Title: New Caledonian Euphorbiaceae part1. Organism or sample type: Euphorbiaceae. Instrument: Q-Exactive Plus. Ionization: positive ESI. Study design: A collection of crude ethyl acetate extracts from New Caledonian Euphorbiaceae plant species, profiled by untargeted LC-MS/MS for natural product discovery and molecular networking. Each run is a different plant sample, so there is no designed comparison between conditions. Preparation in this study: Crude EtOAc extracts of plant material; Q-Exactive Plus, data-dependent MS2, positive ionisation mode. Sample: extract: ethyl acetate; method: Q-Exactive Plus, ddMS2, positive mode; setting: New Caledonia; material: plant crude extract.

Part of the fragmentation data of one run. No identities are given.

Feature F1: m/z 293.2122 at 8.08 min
55.055 <246> 67.055 <254> 79.055 <185> 81.071 <337> 83.086 <210>
93.071 <256> 95.050 <803> 95.086 <390> 107.086 <212> 119.086 <203>
149.096 <266> 151.112 <999> 163.112 <291> 293.212 <349>

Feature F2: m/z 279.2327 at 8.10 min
57.071 <344> 67.055 <869> 69.071 <319> 71.086 <140> 79.055 <168>
81.071 <999> 83.086 <230> 93.070 <261> 95.086 <936> 107.086 <259>
109.102 <509> 121.101 <247> 123.117 <241> 135.117 <206>

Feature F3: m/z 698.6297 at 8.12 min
57.071 <154> 60.045 <999> 67.055 <240> 69.071 <181> 81.070 <377>
83.086 <206> 95.086 <391> 97.102 <168> 107.086 <150> 109.101 <193>
119.086 <138> 262.253 <614> 280.264 <339> 298.274 <139>

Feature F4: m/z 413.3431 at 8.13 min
57.071 <264> 69.071 <187> 71.086 <314> 81.070 <798> 85.102 <265>
95.086 <417> 107.086 <279> 109.102 <201> 121.101 <315> 135.117 <999>
149.133 <212> 163.148 <335> 177.164 <189> 275.274 <274>

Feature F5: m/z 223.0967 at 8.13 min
103.055 <206> 105.070 <76> 107.050 <180> 131.049 <253> 135.081 <185>
148.052 <187> 155.975 <91> 163.075 <999> 164.079 <92> 176.047 <63>
177.956 <71> 191.070 <448> 192.077 <125> 223.096 <65>

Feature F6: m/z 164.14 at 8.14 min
72.938 <72> 81.045 <8> 90.948 <26> 103.055 <9> 107.050 <8>
113.964 <276> 122.072 <16> 131.974 <72> 135.081 <10> 135.104 <13>
137.096 <9> 148.052 <36> 149.055 <9> 164.144 <999>

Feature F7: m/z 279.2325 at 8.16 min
55.055 <145> 57.071 <348> 67.055 <870> 69.071 <306> 79.055 <146>
81.071 <999> 83.086 <197> 93.071 <257> 95.086 <900> 107.086 <255>
109.102 <451> 121.102 <239> 123.117 <206> 135.117 <209>

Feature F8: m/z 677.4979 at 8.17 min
81.070 <22> 95.086 <25> 319.224 <999> 320.228 <168> 321.239 <141>
337.233 <25> 379.245 <494> 380.249 <90> 381.260 <141> 599.464 <21>
616.464 <51> 617.475 <413> 618.476 <88> 677.494 <217>

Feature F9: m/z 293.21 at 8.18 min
55.055 <203> 67.055 <242> 71.086 <222> 81.070 <291> 83.086 <180>
93.070 <239> 95.050 <741> 95.086 <315> 107.086 <211> 149.096 <238>
151.112 <999> 163.112 <325> 177.127 <155> 293.210 <345>

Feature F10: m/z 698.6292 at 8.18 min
57.071 <170> 60.045 <999> 67.055 <230> 69.070 <220> 81.070 <390>
83.086 <195> 95.086 <398> 97.101 <180> 109.101 <231> 119.086 <165>
262.253 <609> 280.263 <382> 311.294 <207> 312.297 <178>

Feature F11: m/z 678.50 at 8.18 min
95.086 <33> 184.074 <37> 319.224 <999> 320.227 <276> 321.239 <267>
322.243 <47> 379.245 <493> 380.249 <182> 381.260 <235> 382.265 <37>
617.474 <336> 618.478 <240> 619.490 <83> 678.500 <142>

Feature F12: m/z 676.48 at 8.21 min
81.070 <23> 95.086 <30> 101.071 <19> 319.224 <999> 320.228 <156>
321.240 <75> 335.218 <44> 379.245 <517> 380.249 <89> 381.260 <92>
395.240 <32> 615.460 <133> 616.465 <100> 617.475 <218>

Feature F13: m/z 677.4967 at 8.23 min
95.086 <28> 184.073 <33> 319.224 <999> 320.228 <147> 321.240 <160>
379.245 <408> 380.248 <71> 381.261 <237> 382.265 <35> 599.461 <27>
616.459 <41> 617.475 <344> 618.482 <70> 677.494 <194>

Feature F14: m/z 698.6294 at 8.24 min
57.071 <166> 60.045 <999> 67.055 <240> 69.070 <214> 81.070 <350>
83.086 <224> 93.070 <152> 95.086 <395> 97.102 <176> 109.101 <218>
121.101 <141> 133.101 <137> 262.253 <571> 280.263 <339>

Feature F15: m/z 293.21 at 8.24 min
67.055 <135> 71.086 <148> 81.070 <205> 93.070 <168> 95.049 <470>
95.086 <201> 107.086 <139> 109.101 <121> 119.086 <130> 121.101 <118>
149.096 <138> 151.112 <999> 163.111 <164> 293.209 <187>

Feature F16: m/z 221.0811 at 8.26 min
105.070 <93> 133.065 <999> 134.068 <84> 146.036 <90> 160.052 <94>
161.060 <175> 162.068 <180> 163.039 <236> 174.031 <87> 178.062 <594>
191.034 <179> 193.086 <765> 206.057 <308> 221.081 <334>

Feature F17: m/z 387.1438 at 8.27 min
105.070 <163> 106.042 <76> 121.065 <77> 131.049 <131> 133.065 <492>
149.060 <721> 161.060 <301> 163.039 <148> 167.070 <104> 177.055 <999>
179.070 <117> 192.078 <145> 207.066 <157> 215.069 <87>

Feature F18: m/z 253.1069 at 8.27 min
133.065 <999> 161.060 <184> 162.067 <197> 163.039 <200> 174.031 <128>
178.062 <569> 189.054 <116> 191.034 <160> 193.086 <869> 194.089 <95>
206.057 <275> 207.065 <125> 221.081 <349> 223.060 <111>

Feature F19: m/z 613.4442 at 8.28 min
65.944 <25> 71.086 <18> 81.070 <28> 89.060 <97> 95.086 <23>
97.101 <16> 109.101 <21> 133.087 <17> 317.209 <770> 318.212 <78>
319.224 <999> 320.226 <111> 333.203 <127> 613.444 <539>

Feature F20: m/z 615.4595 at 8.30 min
81.070 <48> 89.060 <95> 95.086 <46> 317.208 <619> 318.212 <169>
319.224 <999> 320.228 <249> 321.239 <104> 333.205 <57> 335.219 <193>
337.237 <45> 597.448 <151> 598.454 <42> 615.457 <603>

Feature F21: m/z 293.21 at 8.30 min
55.055 <163> 67.055 <200> 81.070 <263> 83.086 <170> 93.070 <174>
95.049 <881> 95.086 <300> 107.086 <168> 109.101 <150> 149.096 <275>
151.112 <999> 163.112 <302> 165.127 <214> 293.210 <238>

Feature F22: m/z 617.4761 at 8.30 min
63.922 <56> 63.926 <30> 81.070 <30> 169.086 <64> 317.209 <29>
318.212 <31> 319.224 <999> 320.227 <141> 321.239 <109> 335.185 <37>
335.219 <35> 337.235 <109> 599.464 <63> 617.476 <327>

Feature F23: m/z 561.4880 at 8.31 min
55.055 <499> 57.071 <335> 67.055 <623> 69.070 <999> 81.070 <996>
83.086 <821> 93.070 <323> 95.086 <899> 97.102 <559> 107.086 <336>
109.101 <491> 119.086 <253> 123.117 <291> 133.101 <318>

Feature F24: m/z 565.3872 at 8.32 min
67.055 <307> 69.071 <699> 81.070 <999> 83.011 <423> 83.086 <213>
93.070 <239> 95.086 <423> 107.086 <207> 109.102 <305> 121.101 <189>
133.101 <96> 135.117 <189> 505.364 <206> 565.388 <214>

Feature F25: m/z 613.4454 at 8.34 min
67.055 <25> 81.071 <24> 89.060 <43> 95.086 <64> 109.101 <16>
312.299 <16> 313.302 <16> 317.209 <552> 318.213 <79> 319.225 <999>
320.229 <83> 333.204 <81> 335.217 <21> 613.444 <618>

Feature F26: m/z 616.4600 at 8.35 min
63.901 <18> 63.905 <26> 195.099 <31> 317.210 <41> 318.212 <12>
319.225 <999> 320.228 <143> 321.240 <69> 331.173 <19> 333.204 <17>
335.219 <70> 336.222 <15> 337.235 <39> 599.468 <49>

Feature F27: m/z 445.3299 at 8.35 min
57.071 <63> 69.071 <184> 71.086 <87> 81.071 <139> 83.086 <75>
93.071 <58> 95.086 <115> 97.102 <77> 107.086 <84> 109.101 <84>
121.101 <83> 164.107 <82> 165.091 <141> 445.330 <999>

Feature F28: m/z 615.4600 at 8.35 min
89.060 <39> 195.101 <73> 317.210 <87> 318.214 <44> 319.224 <999>
320.228 <201> 321.234 <22> 331.173 <47> 333.203 <30> 334.206 <19>
335.220 <126>

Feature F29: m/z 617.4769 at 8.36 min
81.071 <12> 195.099 <10> 319.225 <999> 320.228 <188> 321.240 <122>
335.183 <32> 335.221 <36> 337.200 <14> 337.235 <50> 599.462 <75>
600.468 <12> 617.469 <475>

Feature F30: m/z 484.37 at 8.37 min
81.070 <13> 95.086 <13> 199.095 <16> 484.370 <999>

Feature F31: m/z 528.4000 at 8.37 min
89.060 <15> 243.121 <22> 528.396 <999>

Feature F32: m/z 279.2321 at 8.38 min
57.071 <291> 67.055 <791> 69.071 <397> 79.055 <167> 81.070 <999>
83.086 <213> 93.070 <318> 95.086 <812> 107.086 <285> 109.102 <482>
121.101 <275> 123.117 <183> 135.117 <226> 149.024 <173>

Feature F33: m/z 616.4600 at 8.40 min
81.070 <10> 95.086 <12> 195.100 <12> 203.106 <20> 317.209 <21>
319.224 <999> 320.227 <162> 321.240 <55> 333.203 <14> 335.219 <77>
336.223 <17> 337.234 <31> 599.465 <49> 616.453 <211>

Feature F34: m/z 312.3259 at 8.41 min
55.055 <15> 57.071 <105> 69.070 <36> 71.086 <67> 74.061 <30>
81.070 <20> 83.086 <34> 85.102 <28> 88.076 <154> 95.086 <26>
97.102 <20> 102.092 <96> 116.107 <29> 312.326 <999>

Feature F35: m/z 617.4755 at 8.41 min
203.107 <11> 317.207 <25> 319.224 <999> 320.228 <227> 321.237 <86>
335.220 <77> 336.222 <14> 337.200 <20> 337.236 <61> 599.463 <53>
617.476 <341>

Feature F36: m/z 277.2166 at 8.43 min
55.055 <285> 67.055 <470> 69.071 <350> 79.055 <543> 81.070 <610>
93.070 <999> 95.086 <504> 107.086 <612> 119.086 <283> 121.102 <490>
133.101 <326> 135.117 <459> 149.133 <287> 277.217 <586>

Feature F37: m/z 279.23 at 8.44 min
57.071 <260> 67.055 <799> 69.071 <379> 79.055 <146> 81.071 <999>
83.086 <231> 93.071 <305> 95.086 <877> 107.086 <289> 109.102 <423>
121.102 <230> 123.117 <155> 135.117 <230> 149.024 <157>

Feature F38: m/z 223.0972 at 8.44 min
103.055 <219> 105.071 <77> 107.050 <185> 131.050 <254> 133.065 <54>
135.081 <202> 145.065 <51> 148.052 <180> 163.076 <999> 164.079 <81>
176.047 <64> 191.071 <454> 192.078 <97> 223.097 <56>

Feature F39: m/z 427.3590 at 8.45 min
57.071 <479> 69.071 <564> 71.086 <500> 81.071 <745> 83.086 <428>
95.086 <999> 107.086 <453> 109.102 <631> 123.118 <479> 145.102 <574>
147.117 <840> 159.117 <568> 161.133 <500> 381.353 <704>

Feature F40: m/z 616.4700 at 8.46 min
81.070 <16> 95.086 <19> 173.096 <16> 203.107 <18> 317.210 <27>
319.226 <999> 320.229 <196> 321.241 <56> 333.205 <74> 334.207 <20>
335.221 <113> 336.224 <16> 337.236 <51> 599.464 <18>

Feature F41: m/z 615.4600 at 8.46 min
89.061 <45> 95.086 <16> 109.102 <10> 173.096 <13> 317.209 <14>
319.225 <999> 320.229 <123> 333.169 <12> 333.204 <96> 334.208 <13>
335.221 <113> 336.226 <12> 615.452 <464>

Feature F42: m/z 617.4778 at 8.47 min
81.071 <14> 93.071 <10> 95.086 <17> 165.054 <17> 317.212 <29>
319.225 <999> 320.229 <257> 321.239 <113> 335.221 <162> 336.225 <32>
337.235 <123> 338.240 <16> 599.470 <33> 617.477 <370>

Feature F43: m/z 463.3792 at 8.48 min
57.071 <452> 69.071 <235> 71.086 <382> 81.070 <155> 83.086 <220>
85.102 <237> 95.086 <181> 97.102 <160> 109.065 <117> 123.081 <115>
125.060 <164> 127.076 <421> 139.076 <999> 177.091 <143>

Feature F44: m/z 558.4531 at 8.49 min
67.055 <18> 69.071 <17> 81.070 <26> 83.086 <14> 93.071 <14>
95.086 <31> 109.102 <16> 119.086 <12> 426.336 <17> 494.436 <25>
522.432 <424> 523.435 <92> 540.442 <999> 541.445 <217>

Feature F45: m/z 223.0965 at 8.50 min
63.950 <88> 103.055 <194> 105.070 <79> 107.050 <144> 131.049 <190>
133.065 <67> 135.080 <171> 148.052 <190> 163.075 <999> 164.079 <85>
176.047 <200> 191.070 <666> 192.077 <240> 223.096 <73>

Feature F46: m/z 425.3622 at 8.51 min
55.055 <396> 57.071 <365> 67.055 <412> 69.070 <634> 81.070 <780>
83.086 <690> 95.086 <810> 97.102 <999> 107.086 <405> 109.102 <639>
121.101 <725> 125.096 <526> 135.117 <506> 149.133 <362>

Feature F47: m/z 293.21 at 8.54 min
67.055 <76> 71.086 <130> 81.071 <91> 95.050 <273> 95.086 <114>
99.081 <64> 107.086 <72> 149.096 <81> 151.112 <999> 152.116 <73>
163.112 <83> 165.127 <73> 177.128 <66> 293.212 <107>

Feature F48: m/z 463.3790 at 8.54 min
57.071 <489> 69.071 <243> 71.086 <395> 81.070 <169> 83.086 <207>
85.102 <284> 95.086 <171> 97.102 <163> 109.065 <135> 123.081 <141>
125.060 <163> 127.076 <420> 139.075 <999> 177.091 <170>

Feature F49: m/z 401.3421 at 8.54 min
57.071 <234> 69.071 <189> 71.086 <298> 81.070 <466> 85.102 <256>
95.086 <317> 107.086 <226> 109.102 <177> 121.102 <301> 135.117 <999>
149.133 <234> 163.148 <287> 177.164 <176> 275.273 <360>

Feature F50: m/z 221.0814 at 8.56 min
105.070 <84> 133.065 <999> 146.037 <87> 160.052 <89> 161.060 <155>
162.068 <190> 163.039 <203> 174.031 <82> 178.063 <579> 189.055 <85>
191.034 <175> 193.086 <754> 206.058 <293> 221.081 <311>

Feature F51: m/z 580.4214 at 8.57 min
69.070 <37> 81.070 <34> 83.086 <35> 95.086 <43> 133.065 <259>
161.060 <112> 162.067 <34> 178.062 <95> 189.055 <49> 193.086 <323>
206.057 <124> 221.081 <999> 222.084 <88> 253.108 <60>

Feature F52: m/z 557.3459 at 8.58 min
89.060 <54> 133.065 <258> 161.060 <106> 178.062 <95> 189.054 <44>
193.086 <315> 206.057 <78> 214.060 <55> 221.081 <999> 222.085 <90>
229.047 <181> 244.071 <363> 245.076 <45> 253.107 <76>

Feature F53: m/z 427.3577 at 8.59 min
55.055 <258> 57.071 <124> 69.070 <382> 71.086 <88> 81.070 <190>
83.086 <999> 84.089 <44> 95.086 <64> 97.102 <120> 107.086 <52>
109.101 <51> 159.117 <41> 409.346 <67> 427.357 <132>

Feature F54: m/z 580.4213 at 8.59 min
63.943 <53> 63.947 <37> 133.065 <300> 161.060 <118> 162.067 <58>
178.062 <118> 189.055 <48> 193.086 <366> 194.091 <47> 206.057 <110>
221.081 <999> 222.084 <207> 238.083 <40> 253.107 <54>

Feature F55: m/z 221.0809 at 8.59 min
133.065 <999> 134.068 <176> 160.052 <96> 161.060 <144> 162.068 <172>
163.039 <219> 178.063 <545> 179.066 <97> 191.034 <180> 193.086 <711>
194.089 <165> 206.058 <257> 207.064 <122> 221.081 <251>

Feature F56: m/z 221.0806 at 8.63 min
64.034 <133> 133.065 <999> 146.036 <86> 160.052 <112> 161.060 <133>
162.068 <172> 163.039 <202> 178.062 <524> 189.055 <103> 191.034 <162>
193.086 <746> 206.057 <326> 207.064 <105> 221.081 <365>

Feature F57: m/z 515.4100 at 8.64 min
65.924 <35> 67.055 <28> 81.070 <28> 89.060 <21> 95.086 <68>
97.101 <26> 109.101 <40> 121.101 <23> 163.075 <21> 191.070 <68>
224.106 <21> 233.151 <999> 234.154 <73> 515.409 <699>

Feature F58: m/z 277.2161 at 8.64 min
64.031 <354> 67.055 <558> 69.071 <326> 79.055 <491> 81.070 <673>
93.070 <999> 95.086 <620> 107.086 <690> 109.102 <374> 111.081 <441>
121.101 <452> 133.101 <339> 135.117 <435> 277.216 <560>

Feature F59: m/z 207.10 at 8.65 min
63.905 <36> 115.964 <102> 133.975 <30> 147.080 <38> 151.075 <45>
161.060 <96> 163.075 <29> 175.075 <57> 176.083 <999> 177.055 <29>
177.088 <114> 191.070 <39> 192.078 <89> 207.101 <282>

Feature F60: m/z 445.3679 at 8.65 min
57.071 <707> 69.070 <691> 71.086 <510> 81.070 <297> 83.086 <444>
85.102 <295> 95.086 <309> 97.102 <311> 137.060 <999> 139.075 <230>
151.075 <427> 165.091 <709> 175.112 <229> 417.372 <328>

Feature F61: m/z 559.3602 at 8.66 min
55.055 <381> 67.055 <686> 69.070 <765> 81.070 <999> 83.086 <657>
93.070 <479> 95.086 <882> 97.102 <420> 107.086 <488> 109.101 <624>
121.101 <605> 135.117 <421> 529.312 <718> 540.441 <499>

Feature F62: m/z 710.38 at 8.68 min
371.130 <124> 396.100 <278> 397.106 <186> 399.125 <164> 400.131 <97>
413.104 <121> 414.111 <261> 427.120 <386> 428.124 <279> 430.106 <172>
444.123 <223> 445.130 <895> 446.133 <379> 710.380 <999>

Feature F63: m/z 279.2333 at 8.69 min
57.071 <155> 67.055 <877> 69.071 <233> 79.055 <104> 81.071 <999>
83.086 <140> 93.071 <208> 95.086 <959> 107.086 <173> 109.102 <431>
121.102 <149> 123.118 <212> 135.117 <152> 137.133 <97>

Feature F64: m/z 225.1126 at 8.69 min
109.065 <45> 133.065 <57> 137.060 <101> 150.068 <43> 163.039 <93>
165.091 <197> 177.055 <34> 179.107 <45> 184.074 <35> 195.066 <319>
197.082 <118> 210.089 <999> 211.093 <96> 225.113 <98>

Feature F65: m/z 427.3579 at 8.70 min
57.071 <576> 69.071 <644> 71.086 <464> 81.070 <975> 83.086 <518>
85.102 <426> 95.086 <885> 97.102 <399> 109.102 <458> 135.117 <559>
137.060 <999> 165.091 <471> 173.096 <338> 427.357 <613>

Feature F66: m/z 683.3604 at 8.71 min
57.071 <74> 81.071 <62> 95.086 <64> 371.129 <88> 396.100 <173>
399.124 <117> 414.110 <135> 427.119 <264> 428.124 <83> 430.105 <95>
444.121 <150> 445.129 <528> 446.132 <65> 683.360 <999>

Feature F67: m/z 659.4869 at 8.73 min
69.070 <13> 71.086 <14> 81.070 <17> 89.060 <60> 95.086 <13>
109.102 <12> 317.207 <54> 319.224 <989> 320.226 <100> 377.229 <15>
379.245 <999> 380.248 <119> 599.464 <119>

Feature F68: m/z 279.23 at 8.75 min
57.071 <204> 67.055 <826> 69.071 <338> 79.055 <154> 81.071 <999>
83.086 <179> 93.070 <291> 95.086 <880> 107.086 <254> 109.102 <412>
121.102 <251> 123.117 <180> 135.117 <201> 137.133 <110>

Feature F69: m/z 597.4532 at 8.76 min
57.071 <47> 67.055 <33> 69.071 <36> 81.071 <47> 83.087 <36>
89.061 <75> 95.087 <60> 97.102 <37> 109.102 <37> 317.211 <999>
318.214 <107> 319.227 <753> 320.231 <71> 597.457 <121>

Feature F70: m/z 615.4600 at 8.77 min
57.071 <37> 67.055 <33> 71.087 <34> 81.071 <60> 89.061 <256>
95.087 <51> 109.103 <38> 133.087 <77> 203.108 <108> 319.227 <176>
333.206 <329> 334.209 <39> 335.222 <200> 615.459 <999>

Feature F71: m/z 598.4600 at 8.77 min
57.071 <41> 69.071 <51> 81.071 <61> 83.087 <43> 89.061 <74>
95.087 <46> 301.217 <62> 317.177 <51> 317.211 <999> 318.215 <320>
319.227 <737> 320.230 <200> 520.418 <40> 598.457 <73>

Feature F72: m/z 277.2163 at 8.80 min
55.055 <283> 67.055 <515> 69.070 <287> 79.055 <489> 81.070 <658>
93.070 <999> 95.086 <451> 105.070 <274> 107.086 <685> 119.086 <271>
121.101 <458> 133.101 <277> 135.117 <336> 277.216 <442>

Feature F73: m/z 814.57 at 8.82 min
69.070 <16> 435.251 <31> 447.216 <44> 448.216 <21> 461.233 <79>
462.238 <54> 489.266 <14> 506.233 <16> 507.277 <83> 508.279 <49>
534.263 <234> 535.270 <999> 536.273 <485> 537.276 <53>

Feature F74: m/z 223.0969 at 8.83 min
95.050 <95> 103.055 <208> 105.070 <70> 107.050 <181> 131.049 <236>
133.065 <73> 135.081 <214> 148.052 <164> 163.076 <999> 164.079 <96>
176.047 <68> 177.055 <89> 191.071 <503> 192.077 <158>

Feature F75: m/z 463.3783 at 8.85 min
57.071 <476> 69.070 <458> 71.086 <283> 83.086 <336> 85.102 <186>
95.086 <210> 97.102 <252> 125.060 <187> 137.060 <290> 139.075 <505>
165.055 <220> 177.091 <999> 179.070 <204> 445.367 <242>

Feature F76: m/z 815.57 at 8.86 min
435.255 <29> 447.218 <26> 448.220 <40> 461.234 <53> 462.237 <81>
463.240 <47> 507.279 <47> 508.279 <92> 509.280 <20> 534.262 <126>
535.269 <695> 536.273 <999> 537.277 <300> 538.278 <24>

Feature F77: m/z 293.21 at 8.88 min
67.055 <206> 71.086 <182> 81.070 <327> 83.086 <165> 93.070 <203>
95.050 <921> 95.086 <279> 107.086 <163> 137.096 <158> 149.096 <233>
151.112 <999> 163.112 <329> 165.128 <169> 293.211 <401>

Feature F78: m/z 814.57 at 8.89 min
435.254 <24> 447.218 <50> 448.220 <25> 461.232 <76> 462.238 <58>
463.236 <13> 489.267 <14> 506.227 <16> 507.277 <82> 508.280 <45>
534.263 <248> 535.270 <999> 536.273 <525> 537.276 <55>

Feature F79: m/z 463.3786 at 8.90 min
57.071 <422> 69.071 <526> 71.086 <335> 81.071 <277> 83.086 <423>
95.086 <245> 97.102 <271> 137.060 <464> 139.075 <583> 165.055 <243>
177.091 <999> 179.070 <419> 417.373 <319> 445.368 <378>

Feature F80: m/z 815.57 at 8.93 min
435.253 <25> 436.258 <26> 447.218 <27> 448.221 <37> 461.233 <41>
462.238 <97> 463.240 <40> 507.284 <42> 508.280 <87> 509.281 <27>
534.263 <119> 535.270 <660> 536.274 <999> 537.277 <317>

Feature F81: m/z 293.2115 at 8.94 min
55.055 <201> 67.055 <170> 81.070 <212> 83.086 <146> 93.070 <214>
95.049 <999> 95.086 <194> 107.086 <166> 137.096 <220> 145.101 <157>
149.097 <278> 151.112 <759> 163.112 <287> 293.211 <296>

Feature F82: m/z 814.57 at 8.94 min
433.237 <14> 435.252 <27> 447.219 <49> 448.217 <28> 461.233 <78>
462.237 <70> 489.265 <19> 506.233 <13> 507.276 <88> 508.279 <39>
534.262 <255> 535.270 <999> 536.273 <511> 537.276 <51>

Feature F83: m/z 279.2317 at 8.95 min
55.055 <153> 57.071 <300> 67.055 <735> 69.070 <259> 81.070 <999>
83.086 <204> 93.070 <238> 95.086 <794> 107.086 <224> 109.101 <472>
121.101 <241> 123.117 <170> 135.117 <146> 149.023 <174>

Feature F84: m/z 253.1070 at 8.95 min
133.065 <961> 161.060 <220> 162.068 <189> 163.039 <194> 178.063 <622>
179.070 <117> 189.055 <117> 191.034 <193> 193.086 <999> 194.090 <127>
206.058 <303> 207.064 <173> 221.081 <356> 223.061 <135>

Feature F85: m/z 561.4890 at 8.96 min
55.055 <216> 57.071 <258> 67.055 <648> 69.070 <510> 81.070 <999>
83.086 <430> 93.070 <205> 95.086 <979> 97.102 <271> 107.086 <216>
109.101 <498> 121.101 <257> 123.117 <188> 135.117 <229>

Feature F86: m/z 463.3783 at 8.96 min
57.071 <401> 69.071 <442> 71.086 <360> 81.070 <201> 83.086 <268>
97.101 <261> 137.060 <280> 139.075 <406> 151.075 <208> 165.054 <219>
177.091 <999> 179.070 <245> 403.357 <211> 445.366 <270>

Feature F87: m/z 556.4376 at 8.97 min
89.060 <72> 384.328 <70> 412.321 <71> 440.353 <60> 492.420 <128>
494.436 <79> 502.400 <35> 510.431 <293> 511.434 <64> 520.415 <350>
521.418 <78> 538.426 <999> 539.430 <245> 556.440 <54>

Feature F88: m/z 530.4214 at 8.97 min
358.311 <151> 386.306 <67> 402.337 <35> 414.338 <54> 466.405 <110>
467.408 <33> 468.421 <92> 484.416 <286> 485.418 <68> 494.400 <394>
495.403 <93> 512.410 <999> 513.414 <251> 530.422 <70>

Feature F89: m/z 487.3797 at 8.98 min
55.055 <303> 57.071 <530> 69.071 <700> 71.086 <396> 83.086 <501>
97.102 <292> 165.091 <999> 189.127 <333> 191.106 <293> 203.107 <584>
203.143 <382> 204.115 <523> 217.122 <813> 231.138 <620>

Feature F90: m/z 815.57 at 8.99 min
436.257 <24> 447.216 <32> 448.219 <41> 461.233 <49> 462.237 <89>
463.239 <40> 507.283 <48> 508.280 <92> 509.281 <27> 534.262 <120>
535.269 <666> 536.273 <999> 537.276 <314> 538.280 <27>

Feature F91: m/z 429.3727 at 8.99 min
57.071 <375> 69.071 <303> 71.086 <333> 81.071 <238> 83.086 <217>
85.102 <193> 95.086 <325> 97.102 <199> 109.101 <200> 159.117 <186>
163.112 <169> 165.091 <999> 175.112 <188> 205.122 <172>
